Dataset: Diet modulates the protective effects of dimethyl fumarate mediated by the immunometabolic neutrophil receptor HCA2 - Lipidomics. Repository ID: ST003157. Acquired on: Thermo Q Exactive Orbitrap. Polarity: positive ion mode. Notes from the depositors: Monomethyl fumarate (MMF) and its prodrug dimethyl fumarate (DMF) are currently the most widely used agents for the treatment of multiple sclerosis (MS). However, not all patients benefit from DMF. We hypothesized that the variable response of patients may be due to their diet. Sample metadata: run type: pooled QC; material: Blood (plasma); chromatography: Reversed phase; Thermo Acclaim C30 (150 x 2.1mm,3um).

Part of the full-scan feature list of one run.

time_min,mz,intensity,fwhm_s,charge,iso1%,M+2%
8.83,2367.6642,4.5e6,13,-,-,-
8.83,1520.2064,3.7e6,13,1,91,-
8.83,1621.1012,2.5e6,13,-,-,-
8.83,1230.3276,2.0e6,13,-,-,-
8.83,1946.8983,1.4e6,13,-,-,-
8.83,766.5768,1.4e6,9,-,-,-
8.83,745.4780,1.1e6,17,-,-,-
8.83,1628.0855,1.1e6,20,-,-,-
8.87,742.5575,5.0e6,13,-,-,-
8.87,575.5012,4.1e6,20,1,35,-
8.87,569.5384,3.8e6,17,-,-,-
8.87,1965.8936,2.9e6,34,2,156,-
8.87,2381.1735,2.1e6,13,-,-,-
8.87,1958.3903,2.1e6,13,-,-,-
8.87,2358.6704,1.9e6,17,-,-,-
8.87,805.0538,1.8e6,13,-,-,-
8.87,1523.1063,1.8e6,17,-,-,-
8.87,2011.3827,1.7e6,13,2,146,-
8.87,2363.6596,1.7e6,27,-,-,-
8.87,1620.0952,1.4e6,13,-,-,-
8.87,791.5511,1.2e6,13,-,-,-
8.87,2388.6608,1.0e6,17,-,-,-
8.94,1599.1189,3.1e6,13,2,213,-
8.94,1981.8851,3.1e6,16,-,-,-
8.94,1989.8915,2.5e6,27,2,195,-
8.94,1980.4026,2.3e6,14,1,109,-
8.94,1574.6075,2.2e6,30,2,250,-
8.94,1604.0895,1.8e6,30,2,108,-
8.94,2383.1765,1.3e6,14,-,-,-
9.00,1209.8414,4.2e6,11,-,-,-
9.00,1183.3305,2.9e6,14,2,119,-
9.00,1562.6107,2.7e6,20,-,-,-
9.00,1631.1009,2.1e6,17,-,-,-
9.00,1579.0966,1.5e6,23,2,130,-
9.00,1993.3971,1.5e6,31,-,-,-
9.06,1606.0997,3.3e6,34,1,90,-
9.06,1976.3831,3.2e6,24,-,-,-
9.06,1941.3959,2.9e6,17,2,212,-
9.06,1500.1213,2.6e6,20,1,131,46
9.06,2347.1803,2.4e6,27,2,168,-
9.06,2337.1734,1.6e6,27,-,-,-
9.06,1597.6085,1.5e6,23,-,-,-
9.06,2328.6630,1.4e6,27,-,-,-
9.06,2336.6678,1.4e6,20,-,-,-
9.06,2377.6561,1.1e6,20,-,-,-
9.10,2334.1735,4.7e6,27,-,-,-
9.10,1907.3971,4.4e6,10,1,47,48
9.10,1490.1122,4.2e6,13,1,116,-
9.10,2285.6835,3.9e6,10,-,-,-
9.10,1950.8748,3.7e6,17,1,174,-
9.10,1572.1071,3.5e6,24,-,-,-
9.10,1149.8434,3.5e6,13,-,-,-
9.10,769.5609,3.3e6,17,2,67,-
9.10,721.4771,3.3e6,13,-,-,-
9.10,2330.6646,2.9e6,17,1,100,79
9.10,2343.6715,2.3e6,17,-,-,-
9.10,1948.8856,2.0e6,28,-,-,-
9.10,2328.1688,1.9e6,24,-,-,-
9.10,1567.6002,1.8e6,20,1,155,-
9.10,1526.1080,1.8e6,20,-,-,-
9.10,1194.8292,1.7e6,20,-,-,-
9.10,1949.3815,1.7e6,27,-,-,-
9.10,2350.6660,1.6e6,24,-,-,-
9.10,1972.3812,1.5e6,17,-,-,-
9.10,1584.6031,1.5e6,17,2,157,-
9.10,1939.3865,1.3e6,23,-,-,-
9.16,2311.6827,3.8e6,13,-,-,-
9.16,1556.0905,3.2e6,34,2,168,-
9.16,1581.0974,2.9e6,28,1,114,96
9.16,1921.4088,1.8e6,13,-,-,-
9.16,2305.6706,1.8e6,24,-,-,-
9.16,1959.3776,1.8e6,31,2,146,-
9.16,1606.6017,1.6e6,36,2,187,-
9.16,2339.6612,1.4e6,31,1,71,-
9.16,2364.6594,1.4e6,24,-,-,-
9.16,1593.6075,1.1e6,24,-,-,-
9.22,2335.6884,3.8e6,13,-,-,-
9.22,1594.1676,3.6e6,31,-,-,-
9.22,1956.4117,3.4e6,23,2,146,-
9.22,1585.6152,3.4e6,20,-,-,-
9.22,1964.3927,3.3e6,17,2,138,-
9.22,1549.1149,2.7e6,36,-,-,-
9.22,2336.1969,2.6e6,13,-,-,-
9.22,1946.3910,2.3e6,20,-,-,-
9.22,1581.6070,2.0e6,23,2,163,-
9.22,1619.0978,1.9e6,17,-,-,-
9.22,1972.8861,1.5e6,27,-,-,-
9.22,1987.8922,1.3e6,36,-,-,-
9.22,651.5314,1.2e6,17,-,-,-
9.22,2353.6620,1.2e6,27,-,-,-
9.22,2355.6657,1.1e6,34,-,-,-
9.28,770.5655,4.4e6,20,-,-,-
9.28,1577.1315,4.2e6,23,2,105,-
9.28,1598.6202,3.1e6,20,-,-,-
9.28,1608.1068,2.8e6,20,-,-,-
9.28,1579.1448,2.4e6,29,-,-,-
9.28,1597.1087,1.8e6,36,1,128,-
9.28,1525.1017,1.8e6,13,-,-,-
9.28,1197.8511,1.7e6,13,2,125,-
9.28,1206.3279,1.6e6,26,-,-,-
